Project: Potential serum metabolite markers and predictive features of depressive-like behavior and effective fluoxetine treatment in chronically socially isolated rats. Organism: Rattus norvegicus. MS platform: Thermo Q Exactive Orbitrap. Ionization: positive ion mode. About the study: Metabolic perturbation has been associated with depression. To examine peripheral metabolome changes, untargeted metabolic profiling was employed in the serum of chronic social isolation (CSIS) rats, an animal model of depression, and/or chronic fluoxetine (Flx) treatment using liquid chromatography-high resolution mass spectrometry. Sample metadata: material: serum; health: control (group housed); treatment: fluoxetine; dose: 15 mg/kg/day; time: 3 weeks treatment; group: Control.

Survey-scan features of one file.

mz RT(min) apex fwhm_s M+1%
166.041 3.19 5.0e7 16 9
179.062 3.19 2.5e7 20 12
220.088 3.19 2.1e7 20 14
163.030 3.19 4.5e6 23 10
152.026 3.19 4.0e6 20 10
189.046 3.19 3.5e6 20 16
165.010 3.19 2.9e6 23 10
165.046 3.19 2.9e6 20 -
128.062 3.19 2.1e6 23 11
151.030 3.19 1.8e6 23 12
238.109 3.24 9.1e6 20 11
239.097 3.24 6.6e6 20 -
721.209 3.24 2.5e6 16 39
241.093 3.24 2.4e6 20 -
238.075 3.24 1.7e6 20 -
61.039 3.35 2.2e6 13 -
102.066 3.40 3.0e7 13 -
298.346 3.46 5.6e6 10 -
61.040 3.51 5.9e8 13 0
102.066 3.51 1.1e8 13 3
121.072 3.51 1.5e7 13 -
62.043 3.51 8.5e6 13 -
62.037 3.51 5.9e6 16 -
61.040 3.56 5.9e8 16 0
224.083 3.56 1.6e8 13 13
207.057 3.56 4.5e7 13 13
100.075 3.56 2.5e6 16 6
206.073 3.56 2.1e6 13 13
62.043 3.62 3.9e6 10 -
286.309 3.67 3.1e6 13 -
84.064 3.72 3.1e6 13 -
258.278 3.78 2.6e7 13 16
148.042 3.83 5.0e6 16 3
221.110 3.89 1.7e9 13 12
230.247 3.89 9.1e6 13 -
222.109 3.89 8.5e6 20 -
477.189 3.89 3.1e6 13 23
228.268 3.89 2.0e6 13 -
504.208 3.94 1.7e7 10 -
221.119 3.94 9.0e6 13 -
221.096 3.94 4.9e6 13 -
441.213 3.94 3.5e6 13 30
164.052 3.94 2.2e6 13 -
221.128 3.94 2.2e6 20 -
83.060 4.00 7.8e7 26 -
81.045 4.00 5.6e6 26 -
133.061 4.00 3.2e6 13 -
238.099 4.10 1.4e9 13 14
125.015 4.10 5.3e7 13 7
207.057 4.10 5.2e7 13 13
166.041 4.10 4.7e7 13 10
179.062 4.10 2.4e7 13 12
220.088 4.10 2.0e7 13 12
239.097 4.10 6.4e6 13 -
163.030 4.10 4.0e6 13 8
152.026 4.10 3.7e6 13 7
189.046 4.10 3.7e6 13 14
165.010 4.10 3.3e6 13 7
237.105 4.10 2.7e6 13 -
165.046 4.10 2.4e6 13 -
241.093 4.10 2.3e6 13 -
128.062 4.10 2.1e6 13 12
151.030 4.10 1.7e6 13 -
83.060 4.16 7.9e7 10 5
330.336 4.16 1.8e6 10 -
517.329 4.27 1.9e6 16 -
83.060 4.32 8.6e7 53 5
61.040 4.32 1.3e7 10 -
302.304 4.32 8.0e6 16 17
81.045 4.32 7.1e6 23 -
95.060 4.32 3.2e6 255 -
100.075 4.32 3.1e6 98 -
104.107 4.32 1.9e6 17 5
253.100 4.38 2.3e7 17 12
318.299 4.38 1.7e7 13 18
362.325 4.38 2.9e6 13 22
274.273 4.43 3.4e7 13 17
61.040 4.43 1.0e7 69 -
61.040 4.54 7.9e6 10 -
246.242 4.60 5.4e6 13 15
290.268 4.60 2.5e6 17 16
134.060 4.66 2.8e7 23 9
237.105 4.71 1.2e7 17 11
139.050 4.82 8.1e6 17 6
262.237 4.82 2.0e6 13 15
240.114 4.82 1.8e6 17 15
81.045 4.88 5.2e6 60 -
218.211 4.93 3.9e6 13 12
136.062 4.93 2.5e6 13 5
334.237 4.99 3.3e6 16 21
296.125 5.10 1.3e7 13 18
189.087 5.21 2.7e6 23 8
130.050 5.21 1.7e6 20 6
229.118 5.26 2.0e6 20 11
377.145 5.32 1.8e6 16 16
232.129 5.48 2.0e6 17 10
100.076 5.54 2.7e6 37 -
113.034 5.54 1.7e6 17 5
83.060 5.65 6.3e7 47 7
242.011 5.65 2.6e6 20 8
426.357 5.77 9.8e6 14 25
428.373 5.77 3.8e6 14 28
328.138 5.82 1.4e7 20 17
424.341 5.82 6.5e6 13 27
182.154 5.82 3.4e6 17 11
338.165 5.82 2.2e6 17 5
400.341 5.88 1.2e7 14 25
398.325 5.88 2.5e6 17 22
102.127 5.93 2.2e6 17 6
83.060 5.99 8.7e7 17 -
253.100 5.99 3.9e7 13 12
81.045 5.99 6.5e6 30 -
370.294 5.99 2.3e6 13 23
61.040 6.05 5.1e6 17 -
372.310 6.05 4.5e6 14 24
271.092 6.05 3.8e6 14 11
190.049 6.05 2.0e6 17 11
294.154 6.10 3.7e7 23 14
301.171 6.10 2.5e6 40 7
219.174 6.10 2.3e6 17 14
344.278 6.21 2.6e6 13 19
252.078 6.27 6.0e6 13 13
132.102 6.38 3.0e6 30 -
316.247 6.38 1.7e6 13 18
209.072 6.43 1.9e6 17 -
226.099 6.43 1.7e6 17 13
83.060 6.49 1.1e8 23 -
254.094 6.49 1.3e7 23 -
256.091 6.49 4.1e6 23 13
533.324 6.49 2.9e6 13 27
81.045 6.54 6.0e6 23 -
166.072 6.60 1.9e7 10 6
240.078 6.65 3.0e7 16 13
61.040 6.65 7.6e6 40 -
84.064 6.65 6.0e6 36 -
132.102 6.65 5.2e6 27 6
195.057 6.65 2.3e6 20 12
288.216 6.65 2.1e6 13 15
300.289 6.71 5.0e6 13 20
104.107 6.71 2.9e6 23 6
282.278 6.71 2.3e6 10 -
156.138 6.76 1.2e7 13 10
81.045 6.76 4.7e6 13 -
752.557 6.87 2.1e6 10 47
750.541 6.87 2.0e6 13 50
83.060 6.93 1.5e8 30 -
280.138 6.93 1.2e7 17 12
627.533 6.93 1.8e6 17 43
61.040 6.99 7.2e6 30 -
260.185 6.99 3.6e6 14 14
768.552 6.99 3.1e6 14 44
744.552 7.10 4.6e6 13 45
716.521 7.10 2.0e6 13 45
83.060 7.16 1.2e8 13 -
246.169 7.21 7.0e7 13 13
83.060 7.26 1.8e8 13 -
312.110 7.26 5.0e6 17 11
60.045 7.26 2.1e6 110 -
116.107 7.32 2.7e7 13 6
244.154 7.32 2.2e6 13 -
280.154 7.32 1.8e6 17 -
174.123 7.32 1.6e6 17 8
83.060 7.49 1.6e8 23 -
232.154 7.49 1.3e8 13 12
104.107 7.49 2.9e6 40 -
356.242 7.54 1.9e6 13 -
100.075 7.60 6.0e6 116 -
112.050 7.60 5.2e6 10 -
86.096 7.60 4.3e6 10 -
258.108 7.60 3.0e6 10 -
102.091 7.60 2.7e6 13 6
137.046 7.60 2.3e6 13 6
319.164 7.60 1.7e6 13 -
86.096 7.65 1.7e7 10 5
132.102 7.65 6.5e6 40 -
173.092 7.65 2.5e6 30 6
158.154 7.71 2.8e7 10 10
202.107 7.71 1.0e7 13 9
61.040 7.71 5.8e6 16 -
100.075 7.76 6.5e6 13 5
120.081 7.76 2.2e6 36 -
61.040 7.81 6.0e6 46 -
181.108 7.81 3.0e6 13 -
226.081 7.81 2.6e6 16 -
166.086 7.81 2.4e6 46 -
367.149 7.81 2.1e6 13 18
464.312 7.87 6.4e6 13 -
466.328 7.87 3.7e6 10 -
218.138 7.92 5.2e8 13 11
160.133 7.92 2.0e7 10 16
438.296 7.92 4.6e6 10 -
85.028 7.92 2.3e6 13 -
219.136 7.92 2.0e6 13 -
144.102 7.92 1.9e6 17 8
83.060 7.98 2.1e8 53 5
502.291 7.98 1.1e7 13 28
81.045 7.98 7.9e6 87 -
100.075 7.98 5.4e6 20 -
338.086 7.98 4.9e6 13 16
104.107 7.98 4.0e6 27 -
95.060 7.98 3.1e6 63 -
84.057 7.98 1.7e6 159 5
482.323 8.03 2.5e7 10 25
478.292 8.03 2.2e7 13 23
207.112 8.03 1.4e7 10 -
480.307 8.03 9.4e6 10 27
468.307 8.03 2.0e6 13 -
601.333 8.03 2.0e6 13 29
583.322 8.03 1.8e6 13 35
229.154 8.03 1.6e6 10 -
454.292 8.09 1.9e7 10 23
72.081 8.09 1.3e7 13 -
173.128 8.15 5.4e7 10 9
167.092 8.15 1.4e7 13 -
202.180 8.15 9.0e6 13 -
180.145 8.15 5.0e6 13 -
182.985 8.15 1.8e6 60 5
834.598 8.20 2.3e7 10 51
832.581 8.20 7.7e6 17 -
166.085 8.20 4.9e6 27 -
766.572 8.20 2.0e6 10 -
810.599 8.26 1.4e8 14 49
808.583 8.26 4.0e7 14 48
806.568 8.26 3.4e7 14 51
796.583 8.26 8.9e6 14 52
794.603 8.26 2.3e6 14 51
838.627 8.26 2.3e6 14 -
780.552 8.26 1.7e6 10 51
782.568 8.32 8.2e7 10 49
784.582 8.32 5.4e7 14 43
126.066 8.32 8.9e6 14 -
826.593 8.32 4.4e6 14 47
768.587 8.32 2.9e6 14 45
824.577 8.32 1.8e6 17 46
758.568 8.37 1.5e8 10 47
786.599 8.37 7.9e7 13 47
772.583 8.37 5.9e6 13 43
798.562 8.37 3.8e6 17 53
118.065 8.37 2.9e6 13 -
756.552 8.37 2.8e6 13 -
120.081 8.43 3.6e8 13 -
176.113 8.43 7.2e7 13 -
129.104 8.43 5.5e7 13 -
105.110 8.43 2.1e7 20 3
734.567 8.43 2.0e7 13 41
144.080 8.43 1.8e7 13 10
132.102 8.43 1.3e7 30 -
103.054 8.43 1.2e7 13 -
76.076 8.43 7.9e6 13 -
732.551 8.43 6.5e6 13 35
744.552 8.43 5.4e6 13 40
175.110 8.43 4.9e6 13 -
802.593 8.43 4.5e6 13 45
166.080 8.43 3.8e6 13 -
128.101 8.43 3.5e6 13 -
149.059 8.43 3.4e6 13 -
800.576 8.43 3.0e6 13 37
104.110 8.43 2.7e6 13 -
152.107 8.43 2.7e6 20 -
124.085 8.43 2.5e6 17 -
151.144 8.43 2.5e6 13 -
730.536 8.43 2.4e6 13 -
107.049 8.43 2.4e6 13 -
746.603 8.43 2.3e6 13 42
190.086 8.43 2.3e6 20 -
746.566 8.43 2.1e6 13 53
119.068 8.43 1.6e6 20 -
774.562 8.48 7.5e6 16 49
104.111 8.48 2.9e6 13 -
104.103 8.48 2.3e6 23 -
60.081 8.48 2.0e6 10 -
105.104 8.48 1.7e6 10 -
720.551 8.48 1.7e6 13 53
204.123 8.54 2.1e8 10 10
86.096 8.54 9.0e6 10 -
191.084 8.54 2.0e6 13 -
209.091 8.59 1.3e7 10 -
159.112 8.59 1.3e7 10 8
132.096 8.59 5.5e6 10 -
830.551 8.59 2.9e6 13 45
814.556 8.59 2.5e6 16 56
136.075 8.59 2.1e6 10 -
858.582 8.59 1.9e6 13 49
132.095 8.59 1.6e6 23 -
132.102 8.64 9.8e8 10 7
139.119 8.64 7.9e7 10 1
92.110 8.64 9.1e6 10 -
87.100 8.64 7.3e6 10 -
138.115 8.64 3.2e6 10 -
130.097 8.64 1.8e6 10 -
114.069 8.64 1.8e6 10 -
114.066 8.70 4.0e8 10 5
341.156 8.70 4.3e7 10 -
115.063 8.70 4.9e6 10 -
163.123 8.70 1.7e6 10 -
112.050 8.75 3.4e8 13 5
455.188 8.75 1.1e8 13 -
228.097 8.75 6.6e7 13 9
238.099 8.75 7.3e6 43 14
113.047 8.75 4.0e6 13 -
805.619 8.75 2.2e6 13 -
807.634 8.75 1.9e6 13 51
86.096 8.81 9.7e7 10 -
146.117 8.81 5.4e7 16 8
811.666 8.81 1.6e7 10 51
81.045 8.81 7.6e6 43 -
809.650 8.81 2.7e6 13 53
813.681 8.86 3.2e7 13 52
785.650 8.86 4.6e6 13 52
787.665 8.86 4.0e6 16 49
148.096 8.86 2.8e6 10 -
799.666 8.86 2.4e6 13 45
801.681 8.86 2.2e6 20 47
731.603 8.92 2.7e6 13 44
262.164 8.92 2.4e6 13 -
61.040 8.92 2.3e6 13 -
203.139 8.92 2.1e6 13 -
188.070 8.97 4.6e8 13 12
205.097 8.97 3.8e8 13 12
83.060 8.97 1.4e8 26 0
703.573 8.97 6.8e7 13 41
118.065 8.97 3.3e7 13 2
126.066 8.97 3.2e7 10 -
144.080 8.97 2.8e7 13 10
159.091 8.97 2.0e7 13 -
258.108 8.97 1.9e7 10 -
132.081 8.97 1.6e7 13 -
170.060 8.97 1.1e7 13 -
701.557 8.97 8.0e6 13 40
141.066 8.97 5.8e6 10 -
143.073 8.97 5.7e6 13 -
117.057 8.97 4.3e6 13 -
147.063 8.97 4.1e6 13 -
130.065 8.97 3.7e6 13 -
142.065 8.97 3.6e6 13 -
689.557 8.97 3.3e6 13 -
123.055 8.97 2.8e6 13 -
160.075 8.97 2.2e6 13 -
171.112 9.03 2.0e7 13 -
130.086 9.03 3.7e6 13 -
608.463 9.03 2.5e6 13 -
118.086 9.03 2.2e6 52 -
248.149 9.03 2.0e6 10 -
568.338 9.08 1.9e7 13 34
570.354 9.08 8.1e6 13 35
184.073 9.08 7.1e6 13 5
550.385 9.08 5.7e6 13 32
572.370 9.08 3.2e6 13 -
552.402 9.08 2.9e6 13 -
524.370 9.14 3.5e8 13 29
544.339 9.14 2.5e8 10 31
522.355 9.14 1.0e8 13 29
60.481 9.14 1.3e7 10 -
548.370 9.14 6.5e6 13 27
538.385 9.14 4.7e6 13 32
520.339 9.19 2.2e8 13 29
510.355 9.19 2.0e7 16 25
496.339 9.25 4.9e8 13 27
150.058 9.25 1.0e8 10 5
133.032 9.25 1.9e7 13 5
156.072 9.25 1.9e7 13 -
104.053 9.25 4.0e6 13 -
518.322 9.25 1.7e6 20 29
83.060 9.30 1.3e8 42 -
482.323 9.30 2.2e7 13 24
494.323 9.30 1.9e7 16 25
468.308 9.36 2.0e7 13 24
508.375 9.36 1.1e7 13 -
81.045 9.36 7.0e6 26 -
186.112 9.36 4.8e6 10 -
104.107 9.36 3.5e6 16 5
229.154 9.36 2.6e6 10 -
560.333 9.36 2.3e6 13 30
482.359 9.41 2.0e7 13 26
271.139 9.41 1.1e7 13 -
100.075 9.41 8.1e6 26 5
144.102 9.41 3.8e6 13 -
95.060 9.41 2.8e6 59 -
248.148 9.41 1.8e6 10 -
112.050 9.46 6.9e7 10 4
244.092 9.46 3.7e7 13 10
536.333 9.46 2.8e6 13 28
198.097 9.52 2.2e7 16 6
72.081 9.52 5.3e6 13 -
162.112 9.57 9.4e8 13 8
77.091 9.57 2.7e6 13 -
118.086 9.62 7.1e8 13 0
124.100 9.62 4.5e7 13 -
119.089 9.62 3.9e7 13 3
130.086 9.62 1.4e7 13 7
261.144 9.62 1.3e7 13 11
81.045 9.62 7.3e6 32 -
148.096 9.62 7.0e6 13 -
73.084 9.62 6.3e6 13 -
294.154 9.62 4.5e6 13 13
167.048 9.62 4.0e6 13 -
298.148 9.62 3.9e6 13 -
96.080 9.62 3.2e6 13 -
276.143 9.62 2.3e6 13 12
147.076 9.62 1.8e6 9 -
